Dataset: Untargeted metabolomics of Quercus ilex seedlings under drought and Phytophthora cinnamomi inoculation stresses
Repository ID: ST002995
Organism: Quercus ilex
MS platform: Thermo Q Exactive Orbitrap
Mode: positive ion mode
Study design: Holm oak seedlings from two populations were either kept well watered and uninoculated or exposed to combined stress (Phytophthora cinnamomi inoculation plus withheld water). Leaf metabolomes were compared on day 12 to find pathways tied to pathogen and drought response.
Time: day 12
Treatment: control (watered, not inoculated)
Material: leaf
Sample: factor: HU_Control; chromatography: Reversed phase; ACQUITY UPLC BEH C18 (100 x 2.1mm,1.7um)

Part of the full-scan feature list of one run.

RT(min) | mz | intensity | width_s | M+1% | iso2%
3.38 | 243.0860 | 5.0e6 | 4 | 12 | -
3.38 | 265.0678 | 2.0e6 | 4 | 11 | -
3.40 | 539.1863 | 1.5e6 | 6 | 25 | -
3.41 | 307.1681 | 2.9e6 | 3 | 13 | -
3.41 | 429.2088 | 2.6e6 | 6 | 23 | -
3.42 | 373.1827 | 8.3e6 | 4 | 17 | -
3.42 | 153.1271 | 7.6e6 | 4 | 11 | -
3.42 | 368.2273 | 5.2e6 | 4 | 15 | -
3.42 | 135.1166 | 3.8e6 | 4 | 10 | -
3.42 | 377.1412 | 3.1e6 | 4 | 15 | -
3.42 | 209.1533 | 2.6e6 | 5 | 15 | -
3.42 | 396.2585 | 2.1e6 | 5 | 20 | -
3.42 | 421.1672 | 1.3e6 | 6 | - | -
3.43 | 125.0387 | 2.8e6 | 174 | - | -
3.43 | 149.0119 | 4.2e6 | 29 | - | -
3.43 | 136.0731 | 3.6e6 | 3 | 7 | -
3.43 | 132.9580 | 3.5e6 | 175 | - | -
3.44 | 302.1229 | 8.4e6 | 5 | 16 | 2
3.44 | 495.1675 | 4.2e6 | 5 | 19 | 5
3.44 | 324.1050 | 3.9e6 | 6 | - | -
3.44 | 134.9962 | 3.1e6 | 5 | - | -
3.44 | 118.9788 | 4.3e6 | 47 | - | -
3.44 | 421.1122 | 1.3e6 | 4 | 23 | -
3.45 | 87.0803 | 5.1e6 | 41 | - | -
3.45 | 593.1279 | 2.6e6 | 5 | 35 | -
3.45 | 158.0809 | 1.4e6 | 3 | - | -
3.45 | 146.0598 | 1.3e6 | 3 | - | -
3.46 | 867.2115 | 5.9e6 | 6 | 51 | 18
3.46 | 281.0990 | 3.3e6 | 3 | - | -
3.46 | 347.1809 | 1.9e6 | 3 | - | -
3.46 | 408.0495 | 1.6e6 | 6 | 22 | -
3.46 | 402.1542 | 1.3e6 | 2 | 40 | -
3.47 | 288.7498 | 2.3e6 | 3 | - | -
3.47 | 293.4504 | 2.2e6 | 3 | - | -
3.47 | 137.0595 | 2.0e6 | 13 | - | -
3.47 | 291.0992 | 1.0e7 | 3 | 12 | -
3.47 | 391.0104 | 2.7e6 | 5 | 19 | 23
3.47 | 336.1433 | 1.3e6 | 5 | - | -
3.48 | 288.7535 | 2.5e6 | 3 | - | -
3.48 | 293.4465 | 2.4e6 | 3 | - | -
